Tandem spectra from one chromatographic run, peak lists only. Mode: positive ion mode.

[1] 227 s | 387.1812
- pic 179.014 / 100
- pic 246.986 / 9
- pic 247.120 / 15
- pic 283.098 / 75

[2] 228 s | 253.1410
- pic 57.068 / 5
- pic 69.068 / 7
- pic 80.993 / 17
- pic 92.994 / 9
- pic 111.003 / 75
- pic 123.005 / 28
- pic 127.074 / 23
- pic 149.055 / 100
- pic 161.058 / 14
- pic 166.939 / 18
- pic 166.957 / 15
- pic 167.064 / 36
- pic 179.067 / 6
- pic 192.974 / 19
- pic 199.049 / 7
- pic 202.909 / 8
- pic 208.909 / 19
- pic 220.917 / 5

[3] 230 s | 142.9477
- pic 56.965 / 4
- pic 74.929 / 74
- pic 75.002 / 59
- pic 80.969 / 41
- pic 84.957 / 31
- pic 92.901 / 29
- pic 92.949 / 100
- pic 92.966 / 34
- pic 107.027 / 42
- pic 110.978 / 42
- pic 124.917 / 22
- pic 124.995 / 15
- pic 136.932 / 26

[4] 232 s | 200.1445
- pic 59.048 / 3
- pic 75.025 / 7
- pic 98.095 / 22
- pic 103.054 / 5
- pic 121.952 / 3
- pic 124.096 / 14
- pic 136.929 / 6
- pic 140.087 / 25
- pic 142.104 / 63
- pic 152.970 / 5
- pic 156.120 / 9
- pic 167.959 / 7
- pic 182.135 / 76
- pic 200.145 / 100

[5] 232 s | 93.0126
- pic 63.011 / 4
- pic 74.930 / 4
- pic 75.001 / 38
- pic 75.024 / 2
- pic 90.997 / 5
- pic 93.012 / 100

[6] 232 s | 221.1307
- pic 134.986 / 1
- pic 164.914 / 1
- pic 184.872 / 1
- pic 188.889 / 1
- pic 188.951 / 2
- pic 189.043 / 10
- pic 189.879 / 1
- pic 202.933 / 1
- pic 202.965 / 1
- pic 203.128 / 1
- pic 221.130 / 100

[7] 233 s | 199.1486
- pic 98.101 / 1
- pic 152.901 / 6
- pic 166.915 / 3
- pic 166.959 / 16
- pic 167.049 / 5
- pic 167.149 / 1
- pic 180.947 / 13
- pic 180.968 / 8
- pic 181.007 / 6
- pic 199.149 / 100

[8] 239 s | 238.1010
- pic 84.959 / 100
- pic 84.982 / 4
- pic 174.026 / 65
- pic 184.883 / 76
- pic 202.909 / 10
- pic 216.015 / 16
- pic 226.875 / 17
- pic 238.098 / 74

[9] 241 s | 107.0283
- pic 55.947 / 10
- pic 59.008 / 43
- pic 63.002 / 4
- pic 70.978 / 10
- pic 74.929 / 61
- pic 75.002 / 100
- pic 77.016 / 30
- pic 78.948 / 7
- pic 89.019 / 11
- pic 89.041 / 14

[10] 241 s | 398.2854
- pic 198.126 / 1
- pic 199.150 / 2
- pic 200.143 / 13
- pic 311.782 / 3
- pic 330.659 / 2
- pic 330.747 / 1
- pic 348.770 / 3
- pic 362.794 / 7
- pic 363.111 / 1
- pic 366.720 / 2
- pic 379.800 / 4
- pic 380.808 / 4
- pic 380.890 / 3
- pic 381.890 / 1
- pic 398.287 / 100

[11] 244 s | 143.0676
- pic 52.954 / 5
- pic 55.935 / 28
- pic 68.978 / 31
- pic 74.927 / 40
- pic 75.001 / 80
- pic 80.945 / 36
- pic 84.956 / 33
- pic 92.963 / 20
- pic 92.977 / 21
- pic 97.030 / 34
- pic 99.101 / 17
- pic 109.936 / 73
- pic 109.991 / 5
- pic 110.979 / 100
- pic 121.993 / 12
- pic 122.944 / 48
- pic 124.909 / 8
- pic 124.937 / 18
- pic 134.936 / 17
- pic 136.926 / 32

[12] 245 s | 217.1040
- pic 72.027 / 9
- pic 72.938 / 7
- pic 84.960 / 10
- pic 97.938 / 19
- pic 122.961 / 12
- pic 138.983 / 10
- pic 142.106 / 7
- pic 143.890 / 10
- pic 148.914 / 8
- pic 151.876 / 18
- pic 152.899 / 13
- pic 156.887 / 12
- pic 156.951 / 38
- pic 162.939 / 6
- pic 166.957 / 10
- pic 166.999 / 8
- pic 173.977 / 7
- pic 182.134 / 26
- pic 184.901 / 17
- pic 198.931 / 22
- pic 200.147 / 69
- pic 217.105 / 100

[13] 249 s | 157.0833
- pic 88.954 / 45
- pic 88.966 / 12
- pic 92.898 / 63
- pic 92.915 / 10
- pic 92.978 / 48
- pic 97.026 / 92
- pic 110.985 / 84
- pic 111.095 / 78
- pic 112.985 / 64
- pic 120.921 / 13
- pic 124.924 / 42
- pic 157.083 / 100

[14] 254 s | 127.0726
- pic 54.946 / 5
- pic 60.986 / 24
- pic 62.983 / 24
- pic 64.997 / 50
- pic 68.984 / 5
- pic 75.002 / 83
- pic 76.927 / 71
- pic 76.997 / 48
- pic 79.013 / 85
- pic 81.032 / 52
- pic 81.042 / 37
- pic 84.959 / 29
- pic 90.995 / 14
- pic 92.992 / 84
- pic 94.974 / 37
- pic 95.007 / 100
- pic 98.935 / 4
- pic 102.940 / 5
- pic 109.024 / 34
- pic 118.917 / 25
- pic 127.070 / 15

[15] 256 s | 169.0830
- pic 83.018 / 3
- pic 101.009 / 3
- pic 118.920 / 3
- pic 136.885 / 5
- pic 136.930 / 49
- pic 136.968 / 4
- pic 137.019 / 16
- pic 138.983 / 4
- pic 141.003 / 9
- pic 150.900 / 5
- pic 150.995 / 5
- pic 151.035 / 37
- pic 152.944 / 8
- pic 154.941 / 2
- pic 169.083 / 100

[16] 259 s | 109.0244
- pic 58.953 / 11
- pic 58.973 / 2
- pic 68.981 / 2
- pic 76.927 / 13
- pic 77.948 / 3
- pic 79.014 / 27
- pic 90.979 / 42
- pic 92.942 / 15
- pic 109.024 / 100

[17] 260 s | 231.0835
- pic 84.958 / 15
- pic 128.068 / 22
- pic 138.958 / 16
- pic 152.903 / 35
- pic 156.888 / 12
- pic 159.922 / 18
- pic 164.883 / 11
- pic 166.957 / 97
- pic 168.963 / 38
- pic 180.955 / 18
- pic 180.978 / 15
- pic 180.995 / 18
- pic 182.935 / 20
- pic 184.958 / 18
- pic 185.031 / 12
- pic 187.055 / 13
- pic 198.908 / 12
- pic 200.138 / 12
- pic 212.942 / 13
- pic 212.991 / 15
- pic 220.947 / 10
- pic 231.084 / 100

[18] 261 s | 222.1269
- pic 84.959 / 7
- pic 130.082 / 27
- pic 145.059 / 11
- pic 162.124 / 5
- pic 190.826 / 4
- pic 222.127 / 100

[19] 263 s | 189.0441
- pic 56.963 / 5
- pic 60.984 / 4
- pic 82.945 / 5
- pic 83.007 / 5
- pic 84.959 / 100
- pic 85.024 / 5
- pic 86.099 / 11
- pic 121.004 / 6
- pic 122.968 / 5
- pic 125.030 / 11
- pic 129.016 / 9
- pic 140.933 / 9
- pic 152.978 / 13
- pic 162.898 / 5
- pic 171.031 / 8
- pic 171.077 / 5
- pic 173.871 / 5

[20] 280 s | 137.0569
- pic 56.965 / 16
- pic 60.987 / 4
- pic 68.982 / 6
- pic 86.955 / 13
- pic 88.998 / 15
- pic 116.932 / 5
- pic 118.921 / 100
- pic 119.007 / 11

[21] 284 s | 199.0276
- pic 56.963 / 7
- pic 76.929 / 11
- pic 84.959 / 100
- pic 108.994 / 12
- pic 120.953 / 56
- pic 123.908 / 15
- pic 134.942 / 10
- pic 138.964 / 9
- pic 140.946 / 7
- pic 145.030 / 11
- pic 148.959 / 6
- pic 149.019 / 9
- pic 150.963 / 18
- pic 152.953 / 14
- pic 153.022 / 34
- pic 162.900 / 9
- pic 166.958 / 62
- pic 168.989 / 6
- pic 176.959 / 7
- pic 180.880 / 8
- pic 180.973 / 35
- pic 184.946 / 16

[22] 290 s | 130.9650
- pic 84.959 / 100
- pic 86.971 / 9
- pic 102.942 / 10
- pic 113.060 / 5
- pic 130.965 / 45

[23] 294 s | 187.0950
- pic 101.007 / 8
- pic 117.925 / 4
- pic 118.920 / 6
- pic 119.010 / 12
- pic 122.956 / 7
- pic 124.960 / 4
- pic 124.990 / 4
- pic 136.931 / 100
- pic 138.977 / 6
- pic 140.948 / 4
- pic 154.975 / 13
- pic 165.095 / 8
- pic 168.875 / 5
- pic 168.896 / 7
- pic 187.092 / 11

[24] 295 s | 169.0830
- pic 55.933 / 7
- pic 59.928 / 6
- pic 60.938 / 5
- pic 60.984 / 8
- pic 73.002 / 7
- pic 76.925 / 8
- pic 88.997 / 17
- pic 90.948 / 9
- pic 90.980 / 13
- pic 101.009 / 6
- pic 101.951 / 7
- pic 103.015 / 19
- pic 107.931 / 5
- pic 116.928 / 5
- pic 118.920 / 69
- pic 119.008 / 90
- pic 122.946 / 7
- pic 133.024 / 34
- pic 136.930 / 100
- pic 137.018 / 4
- pic 138.988 / 20
- pic 140.998 / 7

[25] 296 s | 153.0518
- pic 62.981 / 36
- pic 75.002 / 64
- pic 84.961 / 93
- pic 88.953 / 96
- pic 88.980 / 90
- pic 92.899 / 14
- pic 102.944 / 42
- pic 102.997 / 100
- pic 104.960 / 62
- pic 105.017 / 23
- pic 107.028 / 52
- pic 116.974 / 15
- pic 118.918 / 24
- pic 120.949 / 25
- pic 121.006 / 34
- pic 122.965 / 21
- pic 123.024 / 12
- pic 124.936 / 23
- pic 128.004 / 16
- pic 130.947 / 23
- pic 134.969 / 16
- pic 139.012 / 20

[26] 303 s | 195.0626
- pic 59.047 / 7
- pic 61.039 / 9
- pic 68.008 / 8
- pic 68.983 / 23
- pic 84.959 / 100
- pic 93.068 / 7
- pic 100.936 / 9
- pic 103.003 / 11
- pic 109.064 / 10
- pic 118.992 / 9
- pic 119.007 / 9
- pic 121.006 / 8
- pic 125.903 / 20
- pic 133.002 / 9
- pic 136.037 / 7
- pic 145.004 / 15
- pic 150.090 / 8
- pic 150.931 / 9
- pic 162.899 / 8
- pic 162.935 / 7
- pic 163.011 / 8
- pic 195.063 / 9

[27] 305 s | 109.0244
- pic 70.979 / 7
- pic 75.003 / 5
- pic 76.927 / 15
- pic 79.014 / 19
- pic 80.950 / 5
- pic 81.069 / 9
- pic 84.956 / 4
- pic 90.902 / 4
- pic 90.979 / 48
- pic 102.013 / 18
- pic 106.956 / 3
- pic 109.025 / 100

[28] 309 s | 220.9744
- pic 84.958 / 100
- pic 90.974 / 13
- pic 104.991 / 30
- pic 114.969 / 12
- pic 115.005 / 54
- pic 126.100 / 30
- pic 134.937 / 24
- pic 140.933 / 17
- pic 152.903 / 62
- pic 152.944 / 13
- pic 152.978 / 51
- pic 154.953 / 30
- pic 160.959 / 30
- pic 170.944 / 34
- pic 172.037 / 27
- pic 174.881 / 40
- pic 175.045 / 71
- pic 176.979 / 21
- pic 188.885 / 23
- pic 188.955 / 17
- pic 203.053 / 12
- pic 220.972 / 51

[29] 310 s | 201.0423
- pic 80.945 / 5
- pic 84.962 / 7
- pic 128.068 / 4
- pic 136.930 / 66
- pic 143.001 / 10
- pic 164.929 / 11
- pic 164.963 / 7
- pic 168.920 / 8
- pic 168.956 / 100
- pic 182.937 / 17
- pic 182.966 / 16
- pic 183.004 / 20
- pic 186.889 / 7
- pic 192.942 / 4
- pic 201.041 / 89

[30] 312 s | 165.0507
- pic 56.942 / 36
- pic 58.961 / 7
- pic 59.049 / 14
- pic 68.982 / 19
- pic 76.926 / 6
- pic 84.959 / 11
- pic 86.951 / 25
- pic 86.961 / 16
- pic 88.969 / 100
- pic 100.932 / 79
- pic 101.007 / 19
- pic 103.014 / 20
- pic 108.081 / 9
- pic 117.029 / 24
- pic 119.011 / 5
- pic 120.907 / 7
- pic 120.953 / 6
- pic 132.959 / 10
- pic 132.986 / 8
- pic 133.022 / 10
- pic 146.960 / 13
- pic 147.003 / 19

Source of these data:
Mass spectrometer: 6545 Q-TOF LC/MS
Study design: Bronchoalveolar lavage fluid from mice with or without induced acute respiratory distress syndrome (ARDS) was profiled by untargeted LC-MS/MS. ARDS mice received sham, LPS, or engineered extracellular vesicles (IL4 or IL10) treatments, compared with healthy controls.
Run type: blank
Study: Untargeted metabolomics of mice BALF (treatment of ARDS with EVs) (POS mode 1E4 1E3)
Repository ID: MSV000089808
